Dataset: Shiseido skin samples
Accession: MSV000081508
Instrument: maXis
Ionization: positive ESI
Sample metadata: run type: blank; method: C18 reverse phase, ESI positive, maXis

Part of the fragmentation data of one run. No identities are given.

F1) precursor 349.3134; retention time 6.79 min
{"MZ": [137.066,183.144,230.927,248.026,277.058,304.857,308.906,310.244,311.045,312.327,322.004,327.244,331.300,332.313,333.310,334.314,347.286],
 "i": [0.21,0.18,0.07,0.26,0.16,0.22,0.16,0.21,0.25,0.05,0.20,0.22,1.00,0.21,0.18,0.20,0.19]}

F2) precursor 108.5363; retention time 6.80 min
{"MZ": [97.028,98.511,100.337],
 "i": [0.35,1.00,0.07]}

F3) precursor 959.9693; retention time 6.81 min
{"MZ": [385.335,416.812,427.725,625.481,626.243,631.332,653.677,688.843,698.709,731.605,750.296,750.620,793.635,794.113,794.903,810.300,812.722,900.994,903.576,917.637,922.015,939.082,957.988,959.966],
 "i": [0.29,0.03,0.38,0.18,0.13,0.16,0.24,0.20,0.19,0.17,0.21,0.21,0.14,0.15,0.14,0.11,0.21,0.09,0.15,0.12,0.13,0.23,0.38,1.00]}

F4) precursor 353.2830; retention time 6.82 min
{"MZ": [90.975,130.061,181.093,208.969,222.907,225.093,253.289,269.267,272.895,277.206,286.344,293.081,308.911,308.991,313.288,318.202,331.218,331.302,331.667,332.301,333.294,335.239,336.884,340.263,349.890,351.170,353.281],
 "i": [0.18,0.15,0.21,0.09,0.12,0.11,0.12,0.16,0.15,0.24,0.21,0.17,0.28,0.07,0.41,0.11,0.20,1.00,0.11,0.28,0.11,0.10,0.16,0.14,0.04,0.08,0.31]}

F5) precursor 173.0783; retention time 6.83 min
{"MZ": [129.070,137.924,173.076],
 "i": [0.43,0.35,1.00]}

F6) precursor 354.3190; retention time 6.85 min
{"MZ": [95.087,96.089,113.028,113.079,165.167,186.923,188.108,194.987,217.085,220.940,241.922,284.163,292.883,295.224,313.296,314.300,331.299,332.304,333.294,335.157,335.218,335.870,349.314,352.307,354.319],
 "i": [0.20,0.18,0.18,0.20,0.21,0.10,0.22,0.20,0.18,0.21,0.12,0.08,0.10,0.15,0.26,0.09,1.00,0.27,0.09,0.10,0.14,0.15,0.23,0.13,0.52]}

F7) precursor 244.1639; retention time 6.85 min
{"MZ": [168.983,185.131,191.026,194.134,211.147,214.138,222.149,224.131],
 "i": [0.44,1.00,0.46,0.67,0.68,0.54,0.40,0.63]}

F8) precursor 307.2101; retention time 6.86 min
{"MZ": [115.067,137.013,171.011,173.119,188.981,223.123,224.153,239.112,246.994,249.179,249.267,287.085,290.897,305.155,305.243],
 "i": [0.36,0.33,0.66,0.36,0.24,0.12,0.25,0.24,0.26,0.34,0.21,0.23,0.27,0.87,1.00]}

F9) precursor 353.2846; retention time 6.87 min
{"MZ": [131.090,147.083,148.081,222.915,272.902,286.871,293.208,308.908,311.194,312.198,314.307,315.060,322.895,325.298,331.307,331.897,337.216,349.302,351.730,353.283],
 "i": [0.51,0.26,0.25,0.40,0.21,0.55,0.18,0.63,0.22,0.47,0.34,0.07,0.27,0.10,0.90,0.45,0.42,0.47,0.34,1.00]}

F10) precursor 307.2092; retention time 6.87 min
{"MZ": [113.056,117.091,171.013,240.109,276.918,288.977,305.158,305.210,305.247,307.212],
 "i": [0.09,0.23,0.46,0.12,0.23,0.12,1.00,0.14,0.53,0.87]}

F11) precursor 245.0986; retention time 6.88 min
{"MZ": [176.125,185.131,203.057,203.144,204.000,205.062,212.157,221.148,224.154,245.102],
 "i": [0.30,0.29,0.21,0.30,0.16,0.22,0.24,0.36,0.38,1.00]}

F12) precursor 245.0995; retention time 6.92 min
{"MZ": [97.103,108.033,139.008,190.122,194.132,203.777,220.926,221.138,222.102,224.226,235.154,245.100],
 "i": [0.22,0.20,0.16,0.10,0.19,0.16,0.12,0.07,0.14,0.05,0.17,1.00]}
